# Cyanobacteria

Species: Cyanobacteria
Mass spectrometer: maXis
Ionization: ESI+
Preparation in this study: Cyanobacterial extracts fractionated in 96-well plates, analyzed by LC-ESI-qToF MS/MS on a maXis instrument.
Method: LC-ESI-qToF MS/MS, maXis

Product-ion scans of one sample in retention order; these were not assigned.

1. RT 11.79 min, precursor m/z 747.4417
187.0736 (27) 205.0849 (46) 251.0915 (100) 252.0914 (40) 269.1030 (33) 285.2407 (25) 469.2765 (40) 494.5553 (41) 573.3909 (36) 575.3549 (29) 684.5043 (31) 687.4786 (30) 709.3858 (41) 743.5200 (34) 744.5341 (91) 744.8279 (33) 745.5352 (72) 745.8236 (33)

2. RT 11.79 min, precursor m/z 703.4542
137.0571 (26) 163.0710 (53) 362.9345 (30) 388.2442 (25) 430.9260 (37) 439.1984 (26) 466.5340 (36) 478.2874 (26) 479.2526 (60) 495.2640 (100) 510.3672 (26) 545.3696 (25) 551.3188 (52) 591.3852 (60) 663.4478 (72) 699.9950 (32) 701.4022 (68) 701.4856 (35)

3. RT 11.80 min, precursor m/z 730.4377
265.1438 (4) 293.1726 (4) 403.2844 (6) 404.2813 (3) 445.2909 (3) 446.2921 (4) 505.3136 (52) 506.3160 (13) 507.3214 (5) 627.3818 (5) 665.4514 (4) 685.4344 (100) 686.4383 (97) 687.4404 (32) 688.4453 (9) 727.5043 (27) 728.0056 (31) 728.5063 (13)

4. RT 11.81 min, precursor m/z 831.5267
190.0937 (41) 266.0778 (43) 277.1064 (45) 288.1544 (43) 335.2093 (43) 361.2117 (43) 430.9088 (63) 477.2792 (100) 478.2827 (58) 486.2827 (52) 579.3473 (47) 626.3758 (48) 633.4253 (61) 716.4407 (46) 719.4610 (97) 720.4781 (79) 775.5301 (88) 828.5570 (52)

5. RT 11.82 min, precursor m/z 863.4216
323.1998 (24) 329.0259 (32) 466.5401 (24) 479.3455 (25) 583.2491 (100) 584.2469 (26) 607.2491 (76) 608.2492 (28) 610.2652 (24) 775.5298 (36) 825.6271 (24) 859.5403 (26) 859.6841 (31) 860.6961 (32) 861.4723 (93) 861.5778 (54) 861.6554 (40) 861.7135 (33)

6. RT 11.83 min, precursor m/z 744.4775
189.0870 (31) 205.0847 (32) 223.1019 (36) 233.0784 (44) 251.0934 (100) 252.0983 (30) 269.1061 (78) 515.3364 (37) 521.3141 (60) 573.3862 (26) 575.3561 (57) 630.3991 (30) 632.4122 (33) 635.3730 (39) 684.5137 (50) 687.4787 (47) 688.4880 (24) 742.5231 (30)

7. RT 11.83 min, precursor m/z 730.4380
129.0904 (5) 403.2825 (12) 430.9254 (5) 445.2933 (9) 494.5734 (8) 505.3135 (56) 506.3154 (31) 507.3231 (8) 627.3860 (10) 682.0745 (5) 685.4358 (96) 686.4377 (100) 687.4431 (44) 688.4435 (14) 689.4383 (5) 727.5009 (43) 728.0038 (33) 728.5103 (32)

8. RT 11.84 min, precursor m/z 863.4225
113.0693 (27) 146.1198 (24) 226.9544 (37) 251.1295 (26) 301.2646 (27) 362.9276 (30) 362.9727 (25) 553.6299 (29) 607.2441 (88) 728.0369 (24) 775.5547 (28) 826.5257 (26) 859.6854 (38) 860.6193 (37) 860.6998 (54) 861.4821 (100) 861.5736 (34) 861.6973 (25)

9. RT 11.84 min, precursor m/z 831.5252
113.0672 (56) 124.0448 (56) 158.9656 (57) 237.0829 (69) 247.0687 (57) 249.0824 (91) 303.1222 (63) 314.1122 (57) 477.2814 (100) 580.3658 (59) 589.3550 (74) 648.4198 (59) 719.4740 (66) 720.4654 (69) 731.4233 (64) 775.5272 (68) 829.5549 (72) 829.6458 (69)

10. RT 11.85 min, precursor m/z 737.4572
151.1487 (28) 175.1037 (25) 176.0793 (26) 226.9514 (34) 252.1553 (26) 285.2429 (43) 362.9257 (28) 469.2777 (54) 470.2863 (38) 479.3023 (27) 494.5635 (64) 509.3094 (100) 593.3713 (30) 669.4176 (31) 682.5376 (26) 712.5551 (29) 734.9902 (31) 735.4898 (50)

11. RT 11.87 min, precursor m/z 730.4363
226.9495 (10) 239.2350 (7) 403.2861 (13) 417.2980 (8) 445.2950 (11) 494.5718 (8) 505.3134 (100) 506.3181 (36) 507.3202 (8) 627.3903 (19) 634.4696 (8) 685.4348 (94) 686.4425 (78) 687.4405 (32) 688.4469 (17) 727.5077 (37) 728.0061 (49) 728.5054 (28)

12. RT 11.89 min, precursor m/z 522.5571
99.1187 (25) 163.1089 (27) 184.8839 (38) 235.2401 (26) 241.1116 (28) 255.2862 (24) 270.3152 (76) 271.3202 (100) 513.3600 (25) 520.5801 (84)
